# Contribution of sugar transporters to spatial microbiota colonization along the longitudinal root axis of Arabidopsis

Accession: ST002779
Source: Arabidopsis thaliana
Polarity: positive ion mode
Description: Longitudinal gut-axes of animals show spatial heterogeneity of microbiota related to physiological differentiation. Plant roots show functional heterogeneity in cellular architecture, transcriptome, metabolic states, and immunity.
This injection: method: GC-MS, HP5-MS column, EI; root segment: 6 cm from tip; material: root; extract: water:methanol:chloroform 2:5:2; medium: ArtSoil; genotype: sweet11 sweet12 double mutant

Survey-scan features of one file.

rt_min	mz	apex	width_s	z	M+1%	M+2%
23.92	146.1	1.6e4	2	-	-	-
23.92	177.1	1.6e4	2	-	-	-
23.92	215.2	1.5e4	2	-	-	-
23.92	83.1	1.5e4	2	-	-	-
23.92	67.1	1.3e4	2	-	-	-
23.92	329.3	1.3e4	2	1	32	-
23.92	157.1	1.3e4	2	-	-	-
23.92	303.3	1.3e4	2	1	26	-
23.92	134.1	1.2e4	2	-	-	-
23.92	199.1	1.1e4	2	-	-	-
23.92	132.1	1.0e4	2	-	-	-
23.92	171.1	1.0e4	2	-	-	-
23.92	106.1	9.9e3	2	-	-	-
23.92	108.1	9.9e3	2	-	-	-
23.92	245.2	9.9e3	2	1	25	-
23.92	185.1	9.9e3	2	-	-	-
23.92	247.2	9.7e3	2	-	-	-
23.92	162.1	9.6e3	2	-	-	-
23.92	259.2	9.5e3	2	1	28	-
23.92	125.1	9.4e3	2	-	-	-
23.92	151.1	9.1e3	2	-	-	-
23.92	261.2	9.1e3	2	1	26	14
23.92	229.2	9.0e3	2	-	-	-
23.92	144.1	8.9e3	2	-	-	-
23.92	174.1	8.0e3	2	-	-	-
23.92	169.1	7.5e3	2	-	-	-
23.92	115.0	7.2e3	3	-	-	-
23.92	368.3	7.1e3	2	1	34	27
23.92	228.1	7.0e3	2	-	-	-
23.92	197.1	6.9e3	3	-	-	-
23.92	287.2	6.8e3	2	-	-	-
23.92	136.1	6.7e3	2	-	-	-
23.92	302.3	6.6e3	2	-	-	-
23.92	179.1	6.0e3	2	-	-	-
23.92	172.1	5.6e3	2	-	-	-
23.92	200.1	5.6e3	2	-	-	-
23.92	234.2	5.5e3	2	-	-	-
23.92	235.2	5.4e3	2	1	27	14
23.92	395.4	5.4e3	3	-	-	-
23.92	139.1	5.2e3	2	-	-	-
23.92	196.1	5.0e3	2	-	-	-
23.92	195.1	4.8e3	3	-	-	-
23.92	128.1	4.7e3	3	-	-	-
23.92	142.1	4.5e3	2	-	-	-
23.92	183.1	4.5e3	2	-	-	-
23.92	116.0	4.3e3	2	-	-	-
23.92	367.3	4.2e3	2	-	-	-
23.92	186.1	3.8e3	2	-	-	-
23.92	182.1	3.7e3	2	-	-	-
23.92	342.2	3.6e3	2	-	-	-
23.92	190.1	3.6e3	2	-	-	-
23.92	301.3	3.5e3	2	-	-	-
23.92	168.0	3.3e3	2	-	-	-
23.92	248.2	3.2e3	2	-	-	-
23.92	70.1	3.2e3	3	-	-	-
23.92	249.0	3.2e3	4	-	-	-
23.92	289.2	3.2e3	2	-	-	-
23.92	104.0	3.0e3	3	-	-	-
23.92	153.1	2.9e3	2	-	-	-
23.92	250.1	2.8e3	2	-	-	-
23.92	243.1	2.5e3	3	-	-	-
23.92	170.1	2.5e3	2	-	-	-
23.92	339.3	2.4e3	2	-	-	-
23.92	242.1	2.2e3	2	-	-	-
23.92	194.0	2.1e3	3	-	-	-
23.92	251.0	2.1e3	3	-	-	-
23.92	154.0	2.1e3	4	-	-	-
23.93	111.1	1.8e4	2	1	13	23
23.93	123.1	1.7e4	2	1	16	-
23.93	155.1	1.5e4	2	-	-	-
23.93	189.1	1.4e4	2	-	-	-
23.93	117.1	1.4e4	2	-	-	-
23.93	355.3	1.2e4	2	-	-	-
23.93	158.1	1.0e4	2	-	-	-
23.93	354.3	9.4e3	2	-	-	-
23.93	99.1	8.9e3	2	-	-	-
23.93	214.1	8.6e3	2	-	-	-
23.93	187.1	8.4e3	2	-	-	-
23.93	274.2	7.5e3	2	-	-	-
23.93	221.1	6.9e3	3	-	-	-
23.93	273.2	6.9e3	2	-	-	-
23.93	193.1	6.9e3	4	-	-	-
23.93	231.1	6.2e3	2	-	-	-
23.93	205.1	6.1e3	3	-	-	-
23.93	288.2	6.0e3	2	-	-	-
23.93	118.1	6.0e3	3	-	-	-
23.93	219.1	5.9e3	3	-	-	-
23.93	233.1	5.9e3	2	-	-	-
23.93	216.2	4.9e3	2	-	-	-
23.93	181.1	4.9e3	2	-	-	-
23.93	141.1	4.4e3	3	-	-	-
23.93	484.4	3.8e3	2	-	-	-
23.93	188.1	3.4e3	2	-	-	-
23.93	345.2	3.3e3	2	-	-	-
23.93	211.1	2.9e3	3	-	-	-
23.93	202.1	2.9e3	2	-	-	-
23.93	315.2	2.8e3	3	-	-	-
23.93	198.1	2.8e3	2	-	-	-
23.93	328.1	2.8e3	3	-	-	-
23.93	485.4	2.8e3	2	-	-	-
